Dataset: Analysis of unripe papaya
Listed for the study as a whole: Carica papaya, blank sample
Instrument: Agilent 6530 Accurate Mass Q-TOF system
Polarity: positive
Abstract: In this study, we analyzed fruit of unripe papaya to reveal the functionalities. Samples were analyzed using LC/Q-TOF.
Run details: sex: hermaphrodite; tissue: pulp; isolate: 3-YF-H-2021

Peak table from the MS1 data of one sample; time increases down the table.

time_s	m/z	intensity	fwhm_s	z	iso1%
1501	112.006	2.1e3	162	-	-
1503	277.082	1.7e3	17	-	-
1504	270.171	1.4e3	6	-	-
1505	182.968	1.4e3	5	-	-
1507	270.168	1.4e3	5	-	-
1510	205.141	1.5e3	3	-	-
1510	240.131	2.0e3	28	-	-
1513	277.082	1.3e3	11	-	-
1515	205.143	1.6e3	12	-	-
1515	270.169	1.3e3	4	-	-
1516	277.088	1.2e3	4	-	-
1517	387.180	3.5e3	4	1	22
1517	182.970	1.4e3	7	-	-
1518	223.988	1.7e3	9	-	-
1519	228.198	2.4e3	6	-	-
1520	240.134	1.7e3	6	-	-
1520	128.025	1.4e3	5	-	-
1520	171.147	1.3e3	7	-	-
1524	128.023	1.3e3	16	-	-
1524	107.070	1.2e3	40	-	-
1525	152.036	1.2e3	4	-	-
1526	182.967	1.3e3	2	-	-
1528	205.142	1.4e3	5	-	-
1528	184.134	2.1e3	2	-	-
1529	164.078	1.2e3	19	-	-
1530	184.132	2.2e3	3	-	-
1530	171.147	1.5e3	1	-	-
1530	223.986	1.7e3	3	-	-
1530	182.971	1.3e3	7	-	-
1531	115.076	2.0e3	4	-	-
1532	223.988	2.0e3	16	-	-
1536	198.940	1.2e3	14	-	-
1537	200.235	2.1e3	6	-	-
1537	288.287	1.9e3	5	-	-
1537	240.130	1.3e3	2	-	-
1538	270.170	1.3e3	12	-	-
1539	228.194	2.1e3	36	-	-
1539	302.267	1.4e3	5	-	-
1541	143.002	2.2e3	2	-	-
1543	171.147	1.4e3	15	-	-
1543	128.022	1.3e3	14	-	-
1544	267.194	3.3e3	6	-	-
1544	223.988	1.6e3	3	-	-
1544	117.091	1.3e3	20	-	-
1547	158.152	1.3e3	8	-	-
1549	182.972	1.3e3	2	-	-
1550	258.241	3.0e3	5	-	-
1551	240.130	1.5e3	14	-	-
1551	237.114	1.3e3	3	-	-
1552	223.987	1.9e3	11	-	-
1553	387.178	2.1e3	4	-	-
1553	237.110	1.2e3	1	-	-
1554	277.082	1.2e3	10	-	-
1555	240.133	1.5e3	2	-	-
1555	182.967	1.2e3	3	-	-
1556	261.111	3.0e3	3	-	-
1557	59.051	1.3e3	13	-	-
1558	182.968	1.2e3	2	-	-
1558	225.194	2.2e3	7	-	-
1559	168.049	2.8e3	16	-	-
1559	223.988	1.6e3	14	-	-
1560	261.108	3.2e3	7	-	-
1561	198.939	1.3e3	6	-	-
1564	117.090	1.3e3	2	-	-
1564	171.146	1.3e3	8	-	-
1564	426.139	3.7e3	2	-	-
1564	390.190	1.4e3	3	-	-
1565	97.968	1.2e3	4	-	-
1566	433.237	1.4e3	6	-	-
1566	427.135	2.4e3	7	-	-
1566	129.052	1.5e3	7	-	-
1566	790.373	1.4e3	4	-	-
1567	407.212	1.8e3	4	-	-
1567	59.057	1.5e3	4	-	-
1567	455.152	1.6e3	4	-	-
1567	147.065	2.0e3	6	-	-
1567	430.203	1.7e3	6	-	-
1568	390.187	1.6e3	3	-	-
1569	182.965	1.4e3	2	-	-
1571	143.000	1.7e3	12	-	-
1571	59.051	1.3e3	2	-	-
1573	127.023	3.2e3	1	-	-
1573	261.109	3.1e3	1	-	-
1573	111.010	1.5e3	1	-	-
1573	228.195	1.4e3	1	-	-
1573	168.049	2.1e3	1	-	-
1573	143.000	1.4e3	1	-	-
1575	219.173	1.6e3	2	-	-
1576	172.167	2.4e3	1	-	-
1576	425.133	2.2e3	4	-	-
1576	205.141	1.3e3	4	-	-
1577	409.158	2.1e3	4	-	-
1577	261.108	3.3e3	37	-	-
1578	143.000	1.8e3	6	-	-
1579	228.194	2.1e3	7	-	-
1579	107.070	1.2e3	17	-	-
1579	59.051	1.4e3	7	-	-
1579	128.022	1.2e3	18	-	-
1580	141.958	3.4e3	110	-	-
1582	125.986	3.2e3	111	-	-
